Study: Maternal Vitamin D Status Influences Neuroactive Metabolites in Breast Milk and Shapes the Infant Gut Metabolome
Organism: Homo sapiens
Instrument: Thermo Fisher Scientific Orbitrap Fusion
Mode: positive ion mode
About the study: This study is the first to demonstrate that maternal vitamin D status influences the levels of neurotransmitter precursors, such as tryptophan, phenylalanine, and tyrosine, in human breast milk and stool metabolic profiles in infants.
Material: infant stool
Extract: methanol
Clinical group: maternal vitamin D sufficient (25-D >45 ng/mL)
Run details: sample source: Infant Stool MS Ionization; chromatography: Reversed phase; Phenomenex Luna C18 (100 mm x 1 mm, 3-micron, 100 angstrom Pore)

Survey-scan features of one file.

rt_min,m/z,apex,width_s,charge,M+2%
1.89,116.073,3.7e4,7,-,-
1.89,228.544,3.6e4,7,-,-
1.89,137.059,1.6e4,6,-,-
1.90,228.098,4.7e4,10,-,-
1.90,360.150,4.4e4,23,-,-
1.90,267.109,2.7e4,10,-,-
1.90,463.625,2.3e4,10,-,-
1.90,505.175,1.8e4,11,-,-
1.91,217.129,8.5e4,9,-,-
1.91,318.575,8.3e4,7,1,12
1.91,355.032,2.0e4,11,-,-
1.91,408.607,1.6e4,6,-,-
1.91,205.082,1.6e4,12,-,-
1.91,353.155,1.6e4,7,-,-
1.92,370.154,9.5e4,9,1,-
1.92,302.600,8.6e4,10,2,-
1.92,486.378,6.9e4,11,-,-
1.92,455.071,4.4e4,8,-,-
1.92,401.176,3.8e4,10,-,-
1.92,456.079,3.0e4,8,-,-
1.92,546.202,3.0e4,17,-,-
1.92,357.152,2.6e4,7,-,-
1.92,487.165,2.2e4,11,-,-
1.92,327.140,2.2e4,10,-,-
1.92,229.544,1.7e4,6,-,-
1.93,150.055,5.9e4,7,-,-
1.93,323.113,3.9e4,6,2,-
1.93,310.589,3.6e4,9,2,-
1.93,212.569,3.2e4,10,-,-
1.93,230.113,2.6e4,8,-,-
1.93,340.089,1.8e4,4,-,-
1.94,481.133,3.1e4,10,-,-
1.94,319.077,1.6e4,10,-,-
1.94,341.155,9.4e4,9,1,-
1.94,192.979,3.2e4,6,-,-
1.94,311.145,2.9e4,8,-,-
1.94,203.103,2.7e4,13,-,-
1.94,220.082,2.5e4,11,-,-
1.94,424.142,2.3e4,11,-,-
1.94,322.022,2.1e4,5,-,-
1.94,487.381,2.0e4,11,-,-
1.94,210.079,1.9e4,9,-,-
1.94,204.080,1.8e4,5,-,-
1.94,220.557,1.7e4,8,-,-
1.95,343.627,2.6e4,5,-,-
1.95,331.102,2.1e4,7,-,-
1.95,168.051,2.0e4,3,-,-
1.95,373.593,1.6e4,12,-,-
1.96,339.088,4.2e4,6,2,-
1.96,169.069,3.0e4,14,-,-
1.96,359.602,2.6e4,6,-,-
1.96,202.082,2.5e4,9,-,-
1.96,281.059,2.2e4,2,-,-
1.96,470.197,1.7e4,5,-,-
1.96,266.087,1.6e4,5,-,-
1.97,226.082,5.2e4,7,-,-
1.97,443.187,5.1e4,6,-,-
1.97,267.155,4.3e4,7,-,-
1.97,274.089,4.3e4,4,-,-
1.97,380.096,3.3e4,3,-,-
1.97,402.160,2.4e4,8,-,-
1.97,394.182,2.3e4,6,-,-
1.97,116.074,2.3e4,10,-,-
1.97,291.072,2.0e4,5,-,-
1.97,400.066,1.9e4,7,-,-
1.97,316.124,1.8e4,5,-,-
1.98,290.064,6.1e4,4,2,-
1.98,474.181,5.2e4,11,-,-
1.98,310.578,4.2e4,4,-,-
1.98,294.603,3.6e4,4,-,-
1.98,465.168,3.2e4,7,-,-
1.98,261.056,2.8e4,22,-,-
1.98,388.145,2.3e4,7,-,-
1.98,581.265,2.3e4,11,-,-
1.98,636.233,2.1e4,7,-,-
1.98,291.065,1.9e4,2,-,-
1.98,193.071,1.6e4,11,-,-
1.99,372.098,7.8e4,5,2,-
1.99,399.058,3.9e4,4,-,-
1.99,622.217,2.9e4,10,-,-
1.99,244.129,2.2e4,11,-,-
1.99,252.108,2.2e4,18,-,-
1.99,302.591,2.2e4,3,-,-
1.99,385.153,2.1e4,13,-,-
1.99,112.076,1.6e4,10,-,-
2.00,205.047,2.6e4,19,-,-
2.00,356.124,2.5e4,14,-,-
2.00,275.089,1.7e4,3,-,-
2.00,369.097,1.5e4,4,-,-
2.01,283.075,3.9e4,6,-,-
2.01,368.639,2.1e4,3,-,-
2.01,208.118,2.0e4,3,-,-
2.01,267.100,1.8e4,14,-,-
2.01,446.186,1.7e4,8,-,-
2.01,140.071,1.6e4,16,-,-
2.02,134.081,2.6e4,11,-,-
2.02,190.107,2.2e4,5,-,-
2.03,384.150,1.2e5,18,-,-
2.03,273.119,7.2e4,9,-,-
2.03,206.102,5.6e4,10,-,-
2.03,298.113,4.8e4,10,-,-
2.03,204.081,3.6e4,11,-,-
2.03,199.060,3.2e4,9,-,-
2.03,439.168,2.8e4,9,-,-
2.03,181.049,1.8e4,8,-,-
2.03,222.090,1.8e4,11,-,-
2.03,329.144,1.7e4,11,-,-
2.03,205.084,1.6e4,7,-,-
2.04,149.081,1.2e5,8,-,-
2.04,255.086,1.1e5,8,-,-
2.04,256.081,5.4e4,7,-,-
2.04,206.091,5.3e4,16,-,-
2.04,490.184,4.5e4,9,-,-
2.04,204.092,4.4e4,12,-,-
2.04,152.057,4.1e4,7,-,-
2.04,254.123,3.6e4,5,-,-
2.04,313.149,3.0e4,7,-,-
2.04,255.107,2.9e4,8,-,-
2.04,416.176,2.7e4,10,-,-
2.04,357.112,2.7e4,14,-,-
2.04,557.710,2.7e4,7,-,-
2.04,237.076,2.6e4,11,-,-
2.04,109.028,2.5e4,21,-,-
2.04,210.134,2.5e4,11,-,-
2.04,193.043,2.0e4,15,-,-
2.04,284.170,1.9e4,3,-,-
2.04,275.579,1.7e4,8,-,-
2.04,461.169,1.7e4,9,-,-
2.04,424.111,1.6e4,8,-,-
2.04,328.132,1.6e4,5,-,-
2.05,224.113,1.2e5,9,-,-
2.05,113.060,6.9e4,9,-,-
2.05,217.071,5.8e4,9,-,-
2.05,195.065,5.0e4,7,-,-
2.05,146.081,4.1e4,28,-,-
2.05,425.176,3.0e4,10,-,-
2.05,148.068,2.8e4,13,-,-
2.05,372.186,2.5e4,11,-,-
2.05,112.047,2.2e4,7,-,-
2.05,234.097,2.1e4,17,-,-
2.05,197.081,2.1e4,8,-,-
2.05,291.107,1.0e5,9,-,-
2.05,310.113,8.2e4,9,-,-
2.05,471.170,6.2e4,9,-,-
2.05,339.176,5.3e4,9,-,-
2.05,213.076,5.2e4,6,-,-
2.05,231.097,4.7e4,18,-,-
2.05,473.186,4.4e4,8,-,-
2.05,458.186,4.2e4,6,-,-
2.05,366.139,4.0e4,12,-,-
2.05,157.050,3.3e4,7,-,-
2.05,169.035,2.8e4,15,-,-
2.05,334.149,2.6e4,6,-,-
2.05,221.081,2.6e4,7,-,-
2.05,422.664,2.4e4,16,-,-
2.05,227.103,2.4e4,10,-,-
2.05,419.154,2.3e4,6,-,-
2.05,280.103,2.3e4,19,-,-
2.05,145.069,2.2e4,13,-,-
2.05,277.103,1.9e4,5,-,-
2.05,174.087,1.8e4,5,-,-
2.05,177.068,1.8e4,18,-,-
2.06,530.207,1.0e5,10,1,-
2.06,310.121,9.5e4,8,-,-
2.06,328.160,9.3e4,8,-,-
2.06,368.155,7.4e4,10,-,-
2.06,210.097,7.1e4,11,-,-
2.06,444.170,6.0e4,7,-,-
2.06,403.159,5.9e4,6,-,-
2.06,231.086,5.1e4,7,-,-
2.06,428.212,4.7e4,6,-,-
2.06,153.055,4.3e4,7,-,-
2.06,457.191,4.0e4,5,-,-
2.06,298.149,3.9e4,8,-,-
2.06,635.238,3.0e4,9,-,-
2.06,241.155,2.7e4,8,-,-
2.06,292.102,1.8e4,7,-,-
2.06,151.075,1.6e4,15,-,-
2.06,256.090,1.5e4,4,-,-
2.07,488.394,1.3e5,7,1,-
2.07,327.128,1.2e5,10,-,-
2.07,455.175,1.2e5,7,1,-
2.07,522.240,1.1e5,9,1,-
2.07,460.165,9.4e4,12,-,-
2.07,187.108,8.9e4,7,-,-
2.07,207.097,8.7e4,7,-,-
2.07,201.076,7.3e4,7,-,-
2.07,229.155,5.3e4,7,-,-
2.07,179.070,5.2e4,7,-,-
2.07,185.081,5.1e4,7,-,-
2.07,529.199,4.6e4,9,2,-
2.07,208.064,4.3e4,8,-,-
2.07,202.180,4.2e4,8,-,-
2.07,101.060,4.1e4,11,-,-
2.07,193.086,4.0e4,6,-,-
2.07,247.140,3.9e4,7,-,-
2.07,218.102,3.8e4,20,-,-
2.07,262.128,3.7e4,6,-,-
2.07,139.039,3.7e4,8,-,-
2.07,282.100,3.6e4,8,-,-
2.07,310.149,3.5e4,6,-,-
2.07,171.065,3.4e4,10,-,-
2.07,204.093,3.1e4,9,-,-
2.07,355.606,3.0e4,22,-,-
2.07,506.207,2.8e4,13,-,-
2.07,311.133,2.8e4,12,-,-
2.07,126.091,2.4e4,8,-,-
2.07,124.039,2.1e4,9,-,-
2.07,347.110,2.0e4,17,-,-
2.07,246.145,1.9e4,6,-,-
2.07,544.108,1.9e4,9,-,-
2.07,231.134,1.8e4,5,-,-
2.07,228.108,1.7e4,9,-,-
2.08,358.102,1.1e5,22,-,-
2.08,444.207,9.1e4,7,-,-
2.08,371.329,7.9e4,12,-,-
2.08,148.043,4.0e4,8,-,-
2.08,200.103,4.0e4,6,-,-
2.08,430.151,3.7e4,11,-,-
2.08,245.077,3.4e4,12,-,-
2.08,333.115,2.8e4,11,-,-
2.08,440.135,2.6e4,12,-,-
2.08,211.096,2.2e4,11,-,-
2.08,173.081,2.1e4,388,-,-
2.08,294.118,2.0e4,16,-,-
2.08,606.259,1.9e4,4,-,-
2.08,304.150,1.9e4,5,-,-
2.08,446.637,1.7e4,12,-,-
2.08,197.117,1.6e4,4,-,-
2.09,357.606,1.0e5,20,-,-
2.09,217.118,7.8e4,7,-,-
2.09,120.102,3.9e4,32,-,-
2.09,240.084,3.9e4,21,-,-
2.09,121.065,3.4e4,7,-,-
2.09,350.144,3.1e4,8,-,-
2.09,349.125,3.0e4,16,-,-
2.09,192.035,2.7e4,25,-,-
2.09,439.640,2.6e4,20,-,-
2.09,367.100,2.1e4,13,-,-
2.09,240.108,1.8e4,7,-,-
2.10,274.571,7.8e4,23,-,-
2.10,349.089,5.6e4,11,-,-
2.10,341.128,5.1e4,16,2,-
2.10,422.163,4.7e4,14,-,-
2.10,384.071,4.5e4,16,-,-
2.10,363.093,2.4e4,14,-,-
2.10,421.155,2.1e4,13,-,-
2.11,438.137,1.3e5,20,2,-
2.11,365.084,9.2e4,15,-,-
2.11,365.102,9.2e4,15,2,-
2.11,286.605,7.3e4,16,-,-
2.11,274.081,7.0e4,13,-,-
2.11,259.093,4.4e4,17,-,-
2.11,380.060,4.0e4,24,-,-
2.11,446.135,4.0e4,17,-,-
2.11,562.118,3.6e4,13,-,-
2.11,349.110,3.2e4,14,-,-
2.11,367.121,3.1e4,14,-,-
2.11,373.099,3.0e4,13,-,-
2.11,376.628,2.4e4,13,-,-
2.11,378.061,2.3e4,26,-,-
2.11,262.051,2.3e4,21,-,-
2.11,430.160,2.2e4,13,-,-
2.11,527.136,2.0e4,8,-,-
2.11,354.088,1.7e4,5,-,-
2.12,265.064,1.1e5,27,2,-
2.12,353.102,8.3e4,25,1,69
2.12,439.138,7.4e4,17,-,-
2.12,292.024,4.5e4,24,-,-
2.12,266.065,4.1e4,23,-,-
2.12,366.099,3.8e4,15,-,-
2.12,380.040,2.8e4,15,-,-
2.12,284.065,2.6e4,7,-,-
2.12,447.135,2.6e4,11,-,-
2.12,113.071,2.2e4,24,-,-
2.12,249.591,2.0e4,17,-,-
2.13,348.126,1.3e5,14,2,-
2.13,266.092,1.1e5,10,-,-
2.13,346.034,7.3e4,25,-,-
2.13,235.092,6.7e4,25,-,-
2.13,546.123,6.3e4,25,-,-
2.13,256.059,6.3e4,26,2,-
2.13,355.106,5.5e4,20,-,-
2.13,267.091,5.1e4,15,-,-
2.13,302.580,4.7e4,18,-,-
2.13,437.130,4.0e4,12,2,-
2.13,273.062,3.8e4,17,-,-
2.13,303.580,3.6e4,12,-,-
2.13,294.603,3.5e4,7,-,-
2.13,193.036,3.4e4,29,-,-
2.13,339.121,3.3e4,13,-,-
2.13,358.603,3.2e4,23,-,-
2.13,280.024,2.8e4,21,-,-
2.13,368.640,2.3e4,12,-,-
2.13,181.071,2.3e4,6,-,-
2.13,369.097,2.2e4,10,-,-
2.13,373.108,1.8e4,18,-,-
2.13,282.078,1.7e4,7,-,-
2.13,264.056,1.6e4,6,-,-
2.14,398.050,9.8e4,15,-,-
2.14,276.067,7.6e4,20,2,-
2.14,189.073,6.6e4,21,-,-
2.14,117.102,6.2e4,24,-,-
2.14,283.067,5.8e4,13,-,-
2.14,259.102,4.9e4,15,-,-
2.14,279.016,3.3e4,27,-,-
2.14,276.078,2.7e4,18,-,-
2.14,174.025,2.1e4,26,-,-
2.14,267.062,2.0e4,22,-,-
2.14,287.107,1.7e4,18,-,-
2.14,414.357,1.7e4,18,-,-
2.14,129.102,1.5e4,11,-,-
2.15,409.271,6.5e4,25,1,-
2.15,294.594,3.8e4,16,-,-
2.15,247.054,3.7e4,24,-,-
2.15,273.571,2.9e4,17,-,-
2.15,242.011,2.5e4,33,-,-
2.15,175.044,2.4e4,19,-,-
2.15,184.058,2.0e4,8,-,-
2.16,383.058,3.8e4,24,-,-
2.16,266.593,2.7e4,14,-,-
2.16,547.130,2.2e4,16,-,-
2.16,323.042,1.9e4,20,-,-
2.16,173.067,1.9e4,16,-,-
2.16,408.147,1.9e4,20,-,-
2.16,308.019,1.8e4,23,-,-
2.16,184.030,1.7e4,20,-,-
2.17,133.032,1.2e5,16,-,-
2.17,249.089,7.7e4,18,-,-
2.17,176.060,6.5e4,23,-,-
2.17,365.053,3.4e4,22,-,-
2.17,140.082,3.1e4,19,-,-
2.17,183.030,3.1e4,25,-,-
2.17,385.064,2.5e4,23,-,-
2.18,384.614,3.1e4,17,-,-
2.18,393.297,3.0e4,27,-,-
2.18,363.104,3.0e4,19,-,-
2.18,273.072,2.4e4,25,-,-
2.18,385.615,2.1e4,11,-,-
2.18,355.116,1.9e4,11,-,-
2.18,106.086,3.7e4,30,-,-
2.18,371.091,2.4e4,10,-,-
2.18,151.062,2.4e4,16,-,-
2.18,257.078,1.8e4,22,-,-
2.18,446.383,1.7e4,29,-,-
2.18,281.016,1.5e4,10,-,-
2.20,383.063,8.3e4,33,-,-
2.20,371.330,5.7e4,10,-,-
2.21,184.049,6.1e4,26,-,-
2.21,257.059,2.3e4,15,-,-
2.21,281.070,2.0e4,10,-,-
2.21,217.032,1.6e4,8,-,-
2.22,181.071,2.8e4,7,-,-
2.22,233.006,2.6e4,8,-,-
2.22,160.060,2.0e4,12,-,-
2.23,412.029,4.5e4,9,-,-
2.23,576.097,4.0e4,9,-,-
2.23,577.104,3.1e4,8,-,-
2.25,413.037,2.8e4,9,-,-
2.25,104.053,2.2e4,14,-,-
2.25,167.974,1.6e4,27,-,-
2.26,166.072,5.2e4,21,-,-
2.26,233.051,3.1e4,36,-,-
2.26,321.227,2.2e4,28,-,-
2.27,371.300,5.8e4,10,-,-
2.27,303.217,1.7e4,27,-,-
2.29,181.071,2.3e4,23,-,-
2.30,200.984,4.1e4,36,-,-
2.30,217.987,2.0e4,25,-,-
2.31,398.129,5.2e4,11,-,-
2.32,245.982,7.5e4,32,-,-
2.33,263.087,2.0e4,15,-,-
2.35,277.103,7.1e4,19,-,-
2.35,315.093,2.5e4,13,-,-
2.35,236.113,2.0e4,12,-,-
2.35,266.004,1.7e4,31,-,-
2.36,199.977,4.9e4,31,-,-
2.37,333.104,4.4e4,12,-,-
2.37,331.088,3.8e4,13,-,-
2.37,238.074,3.1e4,18,-,-
2.37,251.076,2.1e4,7,-,-
2.37,185.030,1.9e4,6,-,-
2.37,265.085,2.4e4,20,-,-
2.38,128.951,2.9e4,51,-,-
2.38,163.977,1.8e4,22,-,-
2.41,371.329,6.5e4,14,-,-
2.42,268.996,1.5e4,29,-,-
2.43,148.097,4.4e4,14,-,-
2.43,256.568,1.7e4,9,-,-
2.44,172.977,1.0e5,30,-,-
2.44,263.993,2.8e4,31,-,-
2.45,238.038,5.7e4,15,-,-
2.45,338.602,2.4e4,10,-,-
2.46,267.001,3.7e4,32,-,-
2.47,348.069,7.0e4,11,-,-
2.47,371.300,4.8e4,10,1,-
2.47,527.092,4.0e4,10,-,-
2.47,332.095,3.9e4,11,-,-
2.47,264.108,3.6e4,10,-,-
2.47,177.051,2.5e4,15,-,-
